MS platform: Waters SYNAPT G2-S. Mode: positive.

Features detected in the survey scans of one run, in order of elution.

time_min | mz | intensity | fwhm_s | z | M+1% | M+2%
0.55 | 156.955 | 5.9e2 | 31 | - | - | -
0.69 | 280.083 | 6.5e2 | 41 | - | - | -
0.95 | 84.956 | 1.8e3 | 10 | - | - | -
0.98 | 214.905 | 1.3e3 | 5 | - | - | -
0.98 | 136.925 | 7.6e2 | 6 | - | - | -
0.98 | 110.004 | 7.2e2 | 7 | - | - | -
1.01 | 230.879 | 1.1e3 | 14 | - | - | -
1.02 | 288.908 | 2.6e3 | 6 | - | - | -
1.02 | 220.923 | 1.4e3 | 7 | - | - | -
1.03 | 226.940 | 3.9e3 | 7 | - | - | -
1.03 | 90.972 | 3.0e3 | 8 | - | - | -
1.03 | 272.932 | 7.2e2 | 4 | - | - | -
1.08 | 158.957 | 1.5e3 | 7 | - | - | -
1.09 | 430.891 | 7.1e2 | 7 | - | - | -
1.09 | 362.908 | 9.5e2 | 7 | - | - | -
1.09 | 424.876 | 5.8e2 | 3 | - | - | -
1.11 | 158.956 | 1.5e3 | 8 | - | - | -
1.12 | 301.060 | 6.3e2 | 10 | - | - | -
1.16 | 195.902 | 8.8e2 | 23 | - | - | -
1.22 | 190.924 | 9.9e2 | 14 | - | - | -
1.23 | 156.954 | 1.0e3 | 11 | 1 | 20 | 54
1.23 | 191.931 | 7.6e2 | 18 | - | - | -
1.33 | 98.957 | 7.5e2 | 25 | - | - | -
1.53 | 195.904 | 5.8e2 | 9 | - | - | -
1.81 | 137.981 | 9.7e2 | 37 | - | - | -
2.17 | 172.946 | 7.6e2 | 4 | - | - | -
2.18 | 290.965 | 7.7e2 | 8 | - | - | -
2.20 | 156.973 | 1.7e3 | 18 | 1 | 7 | -
2.20 | 274.994 | 7.7e2 | 9 | - | - | -
2.21 | 272.956 | 8.3e2 | 8 | - | - | -
2.45 | 190.924 | 6.9e2 | 29 | - | - | -
2.67 | 156.954 | 6.5e2 | 29 | - | - | -
2.74 | 112.951 | 6.3e2 | 76 | - | - | -
2.84 | 193.920 | 6.6e2 | 20 | - | - | -
2.87 | 98.957 | 6.5e2 | 57 | - | - | -
2.98 | 89.936 | 5.3e2 | 24 | - | - | -
3.08 | 84.955 | 7.4e2 | 9 | - | - | -
3.19 | 191.931 | 5.7e2 | 8 | - | - | -
3.20 | 190.924 | 6.9e2 | 4 | - | - | -
3.38 | 156.955 | 6.3e2 | 4 | - | - | -
3.43 | 156.954 | 6.4e2 | 14 | - | - | -
3.47 | 139.981 | 6.1e2 | 9 | - | - | -
3.87 | 156.954 | 5.9e2 | 11 | - | - | -
4.18 | 84.956 | 8.3e2 | 26 | - | - | -
4.21 | 190.924 | 9.8e2 | 10 | - | - | -
4.25 | 112.951 | 7.7e2 | 14 | - | - | -
4.34 | 230.879 | 5.5e2 | 4 | - | - | -
4.35 | 173.070 | 6.8e2 | 15 | - | - | -
4.52 | 156.954 | 5.4e2 | 3 | - | - | -
4.56 | 173.069 | 6.3e2 | 4 | - | - | -
4.56 | 280.083 | 6.3e2 | 12 | - | - | -
4.60 | 158.953 | 6.8e2 | 9 | - | - | -
4.70 | 156.954 | 6.2e2 | 4 | - | - | -
4.72 | 173.070 | 6.2e2 | 2 | - | - | -
4.72 | 191.931 | 6.0e2 | 1 | - | - | -
4.76 | 139.981 | 5.9e2 | 5 | - | - | -
4.79 | 136.925 | 5.5e2 | 4 | - | - | -
4.79 | 158.953 | 7.0e2 | 8 | - | - | -
4.84 | 217.094 | 2.2e3 | 22 | - | - | -
4.87 | 195.903 | 1.2e3 | 6 | - | - | -
4.93 | 156.955 | 5.7e2 | 3 | - | - | -
5.09 | 219.044 | 8.5e2 | 17 | - | - | -
5.14 | 117.929 | 6.5e2 | 4 | - | - | -
5.19 | 195.903 | 1.0e3 | 9 | - | - | -
5.19 | 157.076 | 1.1e3 | 16 | - | - | -
5.34 | 261.118 | 1.0e3 | 10 | - | - | -
5.41 | 236.927 | 5.5e2 | 5 | - | - | -
5.64 | 158.954 | 9.0e2 | 19 | - | - | -
5.64 | 158.089 | 6.9e2 | 23 | - | - | -
5.68 | 139.981 | 7.2e2 | 11 | - | - | -
5.77 | 218.917 | 5.6e2 | 5 | - | - | -
5.79 | 141.952 | 1.0e3 | 40 | - | - | -
5.83 | 195.902 | 1.4e3 | 38 | - | - | -
5.88 | 84.956 | 1.2e3 | 66 | - | - | -
5.95 | 217.096 | 5.9e2 | 3 | - | - | -
5.96 | 280.082 | 7.3e2 | 3 | - | - | -
5.97 | 102.009 | 6.0e2 | 6 | - | - | -
6.04 | 217.094 | 6.0e2 | 7 | - | - | -
6.17 | 213.099 | 1.6e3 | 16 | - | - | -
6.22 | 268.898 | 5.4e2 | 31 | - | - | -
6.26 | 191.932 | 5.5e2 | 24 | - | - | -
6.29 | 208.933 | 6.4e2 | 18 | - | - | -
6.46 | 216.118 | 8.7e2 | 23 | - | - | -
6.51 | 280.082 | 8.6e2 | 16 | - | - | -
6.53 | 195.903 | 1.4e3 | 101 | - | - | -
6.55 | 215.115 | 6.8e3 | 27 | - | - | -
6.76 | 130.960 | 2.3e3 | 130 | - | - | -
6.79 | 89.936 | 1.4e3 | 132 | - | - | -
6.87 | 191.931 | 5.9e2 | 12 | - | - | -
6.88 | 279.079 | 2.8e3 | 382 | - | - | -
6.92 | 136.055 | 6.7e2 | 4 | - | - | -
6.93 | 139.981 | 6.9e2 | 69 | - | - | -
7.04 | 167.909 | 5.8e2 | 19 | - | - | -
7.05 | 96.956 | 3.9e3 | 162 | - | - | -
7.08 | 520.305 | 6.2e2 | 13 | - | - | -
7.09 | 112.951 | 2.1e3 | 139 | - | - | -
7.13 | 117.929 | 9.9e2 | 17 | - | - | -
7.14 | 137.981 | 1.5e3 | 128 | - | - | -
7.14 | 115.959 | 5.7e2 | 10 | - | - | -
7.15 | 737.321 | 6.0e2 | 9 | - | - | -
